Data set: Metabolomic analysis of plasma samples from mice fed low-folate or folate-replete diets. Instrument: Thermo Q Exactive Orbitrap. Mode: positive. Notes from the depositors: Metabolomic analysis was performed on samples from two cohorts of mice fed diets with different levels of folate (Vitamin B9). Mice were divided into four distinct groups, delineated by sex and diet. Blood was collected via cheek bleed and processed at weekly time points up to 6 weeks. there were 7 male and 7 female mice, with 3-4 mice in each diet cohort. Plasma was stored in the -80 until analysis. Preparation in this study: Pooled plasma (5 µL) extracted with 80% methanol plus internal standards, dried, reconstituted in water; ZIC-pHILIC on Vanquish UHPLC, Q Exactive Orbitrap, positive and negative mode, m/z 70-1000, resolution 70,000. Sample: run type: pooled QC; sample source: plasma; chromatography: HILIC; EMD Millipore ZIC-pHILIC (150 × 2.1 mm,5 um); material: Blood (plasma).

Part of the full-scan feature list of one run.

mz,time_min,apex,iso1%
77.091,7.22,5.7e6,-
927.129,7.22,1.2e6,-
927.240,7.24,1.3e6,-
927.351,7.26,1.5e6,-
872.992,7.26,1.3e6,13
122.084,7.30,1.9e6,-
873.135,7.30,1.6e6,-
893.004,7.32,1.1e6,-
152.057,7.34,2.2e6,5
119.090,7.34,1.9e6,-
927.462,7.34,1.2e6,-
70.065,7.36,2.0e6,-
873.279,7.36,1.6e6,-
284.099,7.36,1.2e6,13
116.066,7.42,1.2e6,-
893.147,7.42,1.2e6,-
116.071,7.48,2.8e8,0
122.084,7.48,5.8e7,-
117.074,7.48,1.6e7,7
70.065,7.48,7.6e6,6
135.102,7.48,7.2e6,-
75.076,7.48,4.9e6,-
73.065,7.48,2.0e6,-
731.239,7.48,2.0e6,46
158.154,7.50,7.0e6,-
121.081,7.50,2.1e6,-
116.074,7.54,1.7e6,17
160.097,7.54,1.1e6,-
327.158,7.54,1.1e6,-
116.067,7.56,1.2e6,-
118.086,7.58,5.1e6,-
158.154,7.60,8.3e6,-
189.123,7.62,4.3e6,8
119.049,7.62,2.4e6,-
970.142,7.64,1.3e6,57
970.253,7.65,1.8e6,152
122.082,7.65,1.1e6,-
136.076,7.69,2.9e7,8
123.044,7.69,9.9e6,8
127.076,7.69,1.7e6,-
970.809,7.69,1.6e6,-
182.081,7.71,6.0e7,10
165.055,7.71,2.4e7,10
192.108,7.71,2.0e7,-
145.100,7.71,7.7e6,-
119.049,7.71,5.8e6,8
147.044,7.71,5.7e6,9
968.695,7.71,3.7e6,-
968.473,7.71,3.6e6,95
130.068,7.71,3.0e6,-
970.476,7.71,2.7e6,-
968.250,7.71,1.8e6,227
156.074,7.71,1.6e6,-
970.919,7.71,1.3e6,-
191.105,7.71,1.3e6,-
174.085,7.73,6.8e6,-
229.155,7.75,2.8e6,10
970.365,7.77,2.5e6,-
970.698,7.77,2.1e6,-
146.081,7.77,1.5e6,-
969.140,7.77,1.1e6,-
873.328,7.79,1.2e6,-
968.918,7.83,2.3e6,-
873.528,7.85,1.9e6,-
273.108,7.85,1.3e6,-
969.029,7.87,1.6e6,51
873.229,7.89,1.1e6,-
968.361,7.91,2.8e6,-
162.168,7.91,1.1e6,-
873.426,7.93,1.7e6,54
162.112,7.95,3.9e8,7
163.110,7.95,1.4e6,-
873.828,7.95,1.3e6,-
743.641,7.95,1.1e6,-
160.133,7.97,3.3e7,8
124.087,7.97,1.9e6,-
873.729,7.97,1.4e6,-
146.118,7.99,7.4e6,8
144.982,7.99,4.6e6,-
250.051,7.99,1.9e6,-
676.127,8.01,1.3e6,-
279.101,8.03,2.8e6,14
873.628,8.03,1.3e6,31
175.108,8.13,8.7e6,7
203.139,8.17,2.9e6,12
197.090,8.17,1.2e6,-
106.086,8.23,3.1e7,-
104.071,8.23,2.0e6,-
166.053,8.25,1.1e7,6
188.035,8.25,2.3e6,-
149.027,8.29,1.6e6,-
247.129,8.35,2.8e6,14
234.077,8.39,9.0e6,8
106.086,8.43,1.3e8,0
88.076,8.43,9.2e6,4
107.090,8.43,5.8e6,11
205.068,8.43,1.4e6,-
184.064,8.43,1.3e6,-
259.092,8.50,1.9e6,12
203.053,8.54,5.9e6,6
241.129,8.54,3.4e6,9
200.103,8.58,6.5e6,9
174.087,8.58,1.9e6,10
302.071,8.72,1.2e7,6
301.074,8.72,3.1e6,-
386.146,8.76,7.8e6,13
198.097,8.76,6.6e6,6
282.118,8.76,3.4e6,12
180.087,8.76,3.2e6,-
252.108,8.76,3.2e6,10
385.149,8.76,2.1e6,-
145.050,8.76,1.1e6,-
85.028,8.76,1.1e6,-
212.095,8.78,1.3e8,7
191.103,8.78,1.2e6,-
203.053,8.79,3.5e7,7
307.026,8.79,5.5e6,-
244.079,8.79,3.2e6,-
286.139,8.79,1.4e6,-
306.030,8.79,1.3e6,-
495.075,8.79,1.1e6,-
120.066,8.81,4.9e7,4
102.055,8.81,1.2e7,5
74.060,8.81,8.2e6,5
125.076,8.81,5.6e6,-
390.105,8.81,3.0e6,-
407.075,8.81,2.2e6,15
488.177,8.81,1.4e6,-
250.051,8.83,1.7e6,-
107.065,8.85,1.2e6,-
78.067,8.85,1.2e6,-
110.071,8.87,2.2e7,5
90.055,8.87,5.9e6,-
336.087,8.87,2.2e6,-
156.077,8.89,1.6e8,7
178.059,8.89,2.9e6,-
157.074,8.89,1.8e6,-
258.123,8.91,1.4e6,-
710.740,8.91,1.3e6,-
165.088,8.93,6.1e7,-
110.071,8.93,2.1e7,6
164.085,8.93,2.7e6,-
750.345,8.93,2.0e6,-
446.159,8.93,1.9e6,-
184.073,8.93,1.8e6,-
164.091,8.93,1.5e6,-
125.000,8.93,1.4e6,-
156.083,8.93,1.1e6,-
132.077,8.95,9.5e8,5
258.110,8.95,2.7e8,9
118.079,8.95,1.5e7,-
280.092,8.95,1.2e7,9
133.074,8.95,1.0e7,-
114.066,8.95,4.2e6,-
104.107,8.95,1.9e6,-
389.179,8.95,1.5e6,-
362.083,8.95,1.4e6,-
90.055,8.97,2.6e7,4
296.065,8.97,1.8e6,-
263.146,8.99,2.3e6,-
132.085,8.99,1.5e6,-
133.080,9.01,3.8e7,2
133.074,9.01,9.5e6,5
132.081,9.01,5.9e6,-
132.071,9.01,5.6e6,-
343.164,9.01,2.4e6,-
744.679,9.01,1.6e6,-
318.129,9.01,1.4e6,-
90.055,9.03,3.4e7,3
441.162,9.03,4.4e6,22
132.038,9.03,3.1e6,-
129.066,9.06,3.5e6,-
132.066,9.08,2.6e7,5
94.062,9.08,2.7e6,-
407.075,9.08,2.3e6,-
229.129,9.08,1.7e6,-
458.167,9.08,1.4e6,-
86.060,9.08,1.4e6,-
217.129,9.08,1.1e6,-
230.096,9.12,4.3e6,13
744.774,9.12,1.1e6,-
391.101,9.14,1.5e7,14
307.026,9.14,6.3e6,7
390.105,9.14,3.7e6,-
281.030,9.14,2.0e6,-
203.053,9.16,4.1e7,7
234.077,9.16,1.0e7,8
244.079,9.16,3.7e6,-
616.175,9.16,2.8e6,35
306.030,9.16,1.6e6,-
386.146,9.18,4.9e6,15
304.150,9.18,4.4e6,11
385.150,9.18,1.2e6,-
147.076,9.20,1.2e8,-
309.129,9.20,5.0e6,11
130.045,9.24,1.5e6,-
331.111,9.24,1.1e6,-
146.092,9.26,4.8e6,-
189.123,9.26,2.3e6,-
147.076,9.28,2.3e8,0
169.058,9.28,2.0e7,6
151.048,9.28,4.3e6,-
229.118,9.28,3.9e6,10
152.032,9.28,2.2e6,-
185.032,9.28,1.4e6,-
750.441,9.28,1.1e6,-
147.071,9.32,1.8e6,-
225.123,9.32,1.1e6,-
132.102,9.32,1.1e6,-
130.050,9.33,2.9e8,0
84.044,9.33,2.3e7,5
131.053,9.33,1.7e7,2
148.080,9.33,1.4e7,12
101.071,9.33,7.3e6,6
171.076,9.33,5.1e6,11
762.243,9.33,1.1e6,49
147.082,9.35,1.9e6,-
147.081,9.35,1.6e6,-
190.119,9.37,2.2e6,-
148.074,9.37,1.8e6,-
173.092,9.37,1.3e6,-
135.102,9.43,7.1e6,-
73.065,9.43,1.9e6,-
126.022,9.47,3.6e7,2
251.036,9.47,1.2e6,-
133.061,9.51,5.0e6,4
176.103,9.51,1.7e6,-
365.105,9.53,2.0e6,14
148.004,9.53,1.1e6,-
155.043,9.57,1.3e6,-
169.986,9.61,1.1e6,-
227.114,9.67,1.6e6,12
219.098,9.70,4.2e6,11
599.614,9.74,1.6e6,92
234.077,9.76,6.2e6,8
204.134,9.76,1.2e6,-
250.051,9.78,1.8e6,-
399.144,9.78,1.2e6,16
118.061,9.80,1.1e7,3
106.050,9.80,8.1e6,3
110.057,9.80,1.7e6,-
175.071,9.80,1.3e6,-
76.039,9.80,1.3e6,-
898.917,9.84,1.6e6,106
148.060,9.90,7.6e6,5
154.074,9.90,6.6e6,-
214.059,9.90,3.1e6,-
136.064,9.90,2.8e6,-
159.076,9.94,1.3e8,7
198.085,9.94,3.0e7,7
184.073,9.94,8.3e6,6
115.087,9.94,1.8e6,-
373.180,9.94,1.6e6,11
70.065,9.94,1.3e6,-
114.055,9.94,1.2e6,-
176.103,9.96,1.1e8,7
113.071,9.96,6.3e6,5
116.071,9.96,2.3e6,-
220.067,9.96,1.3e6,-
249.108,9.96,1.2e6,-
141.066,9.96,1.1e6,-
177.100,9.96,1.1e6,-
162.076,10.08,6.8e6,7
144.066,10.08,3.7e6,6
139.055,10.12,2.0e6,-
144.982,10.18,4.2e6,-
243.109,10.18,1.3e6,9
104.107,10.22,2.3e7,-
286.151,10.25,2.0e6,13
276.119,10.31,1.9e7,11
298.101,10.31,2.4e6,11
90.091,10.31,1.7e6,-
104.107,10.33,6.2e7,6
212.043,10.33,2.0e6,-
205.082,10.35,4.3e6,8
146.980,10.35,1.9e6,-
305.145,10.37,3.3e6,12
144.982,10.53,4.0e6,-
250.051,10.57,1.6e6,7
309.165,10.59,1.3e6,12
235.092,10.61,2.4e6,10
262.140,10.61,2.1e6,11
263.013,10.63,1.8e6,-
241.031,10.65,5.1e6,5
249.045,10.65,1.6e6,-
245.038,10.65,1.5e6,-
276.155,10.73,5.2e6,11
262.103,10.77,1.6e6,-
337.171,11.18,2.9e6,13
309.165,11.24,1.6e6,-
254.161,11.40,1.3e6,-
203.150,11.44,6.7e6,8
427.095,11.55,6.5e6,15
449.077,11.55,1.3e6,-
370.073,11.65,2.0e6,11
304.161,11.67,7.0e6,11
276.155,11.69,4.9e6,13
157.170,11.89,3.0e6,10
613.158,12.07,1.7e6,21
619.165,12.07,1.3e6,21
234.077,12.15,2.4e6,-
189.160,12.23,3.0e6,10
215.016,12.50,6.8e6,6
160.076,12.52,2.4e6,10
191.139,12.54,9.1e6,9
133.097,12.60,1.1e7,6
116.071,12.60,9.3e6,-
115.087,12.60,2.4e6,5
247.166,12.70,2.0e6,14
189.135,12.70,1.4e6,9
137.071,12.74,1.5e6,7
161.128,12.90,7.5e6,7
234.077,12.92,2.3e6,-
130.086,12.92,1.5e6,7
137.103,13.53,2.0e6,-
191.077,13.53,1.5e6,8
169.095,13.55,2.5e6,-
129.102,13.55,1.4e6,-
147.113,13.57,3.8e7,7
84.081,13.57,3.1e6,6
131.090,13.57,2.2e6,8
130.086,13.59,3.1e7,7
155.127,13.65,2.9e6,-
137.103,13.65,2.4e6,-
73.065,14.11,1.4e6,-
175.119,14.13,9.8e7,6
197.101,14.13,1.9e6,7
176.116,14.13,1.4e6,7
130.097,14.13,1.3e6,6
158.092,14.15,1.6e6,7
185.127,14.17,1.5e7,-
144.982,15.53,1.2e6,-
144.982,15.90,1.3e6,-
144.982,16.22,1.4e6,-
212.095,17.21,3.7e7,-
214.091,17.21,1.7e6,-
144.982,17.23,1.4e6,-
213.098,17.29,2.5e6,-
250.051,17.37,1.9e6,8
149.023,17.37,1.3e6,-
118.086,17.52,1.1e6,-
144.982,17.62,1.3e6,-
234.077,17.66,6.1e6,-
212.033,17.85,2.7e6,-
128.948,17.87,2.3e6,-
296.918,17.89,3.6e6,-
168.946,17.91,2.6e7,-
486.838,17.91,1.2e7,-
424.864,17.91,7.6e6,-
402.882,17.91,7.1e6,-
314.902,17.91,6.1e6,-
252.928,17.91,4.0e6,-
171.099,17.91,2.5e6,10
213.146,17.91,2.4e6,11
499.828,17.91,1.4e6,-
128.953,17.93,3.7e8,1
234.918,17.93,8.7e7,2
274.910,17.93,8.6e7,2
340.881,17.93,4.4e7,4
380.874,17.93,2.7e7,4
446.846,17.93,2.0e7,5
552.811,17.93,1.1e7,8
318.900,17.93,7.9e6,5
208.938,17.93,6.4e6,-
530.829,17.93,3.9e6,6
358.892,17.93,3.7e6,-
592.828,17.93,3.7e6,7
486.864,17.93,3.3e6,6
614.809,17.93,3.1e6,9
570.846,17.93,3.0e6,12
157.083,17.93,2.9e6,-
420.866,17.93,2.5e6,6
698.791,17.93,1.9e6,12
632.846,17.93,1.7e6,-
698.764,17.93,1.6e6,-
435.855,17.93,1.4e6,-
738.810,17.93,1.4e6,-
398.884,17.93,1.4e6,-
716.828,17.93,1.3e6,-
658.773,17.95,4.7e6,7
508.846,17.95,4.6e6,-
592.802,17.95,4.4e6,7
464.882,17.95,2.8e6,8
654.828,17.95,2.6e6,10
636.791,17.95,2.6e6,-
354.895,17.95,2.3e6,-
676.809,17.95,2.2e6,11
764.736,17.95,1.9e6,-
720.774,17.95,1.7e6,10
548.865,17.95,1.6e6,-
212.936,17.95,1.3e6,-
822.792,17.95,1.2e6,-
541.820,17.95,1.2e6,-
760.792,17.95,1.2e6,-
605.791,17.95,1.2e6,-
782.773,17.95,1.1e6,-
73.065,17.97,1.7e6,-
128.914,17.97,1.5e6,-
128.949,17.99,2.6e6,-
128.993,18.01,1.2e6,-
